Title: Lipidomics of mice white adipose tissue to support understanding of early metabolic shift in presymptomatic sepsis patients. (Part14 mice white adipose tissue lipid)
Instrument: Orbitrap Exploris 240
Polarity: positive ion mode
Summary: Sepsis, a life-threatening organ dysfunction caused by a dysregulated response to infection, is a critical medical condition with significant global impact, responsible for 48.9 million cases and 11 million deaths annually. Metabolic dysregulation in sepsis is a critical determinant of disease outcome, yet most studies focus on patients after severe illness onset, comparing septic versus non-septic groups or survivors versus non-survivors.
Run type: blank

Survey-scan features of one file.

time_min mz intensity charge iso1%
12.57 480.850 5.7e4 - -
12.57 834.619 5.4e4 - -
12.61 893.299 1.1e5 1 84
12.62 741.548 5.3e4 - -
12.62 604.456 5.1e4 - -
12.66 892.298 1.3e5 - -
12.71 910.238 5.7e4 - -
12.72 909.240 5.3e4 - -
12.76 864.251 7.2e4 - -
12.76 789.577 5.0e4 - -
12.77 862.252 8.8e4 - -
12.77 908.238 7.1e4 - -
12.79 863.252 7.8e4 - -
12.84 767.563 5.2e4 - -
12.87 681.845 5.8e4 - -
12.92 718.295 1.4e5 1 38
13.01 734.528 4.7e4 - -
13.03 893.661 6.0e4 - -
13.03 672.490 4.7e4 - -
13.03 550.629 4.7e4 - -
13.05 499.816 7.1e4 2 59
13.05 708.200 6.1e4 - -
13.05 301.142 5.4e4 - -
13.05 668.619 5.2e4 - -
13.06 736.040 8.0e4 - -
13.06 587.868 6.3e4 - -
13.06 305.303 4.9e4 - -
13.08 565.855 7.9e4 - -
13.08 529.332 6.5e4 - -
13.08 846.031 6.4e4 - -
13.08 609.881 5.9e4 - -
13.08 761.936 5.9e4 - -
13.08 909.556 5.8e4 - -
13.08 497.425 5.1e4 - -
13.09 785.575 9.3e4 - -
13.09 659.481 8.5e4 - -
13.09 703.507 7.6e4 - -
13.09 1040.632 6.6e4 - -
13.10 574.432 6.3e4 - -
13.11 602.449 1.0e5 - -
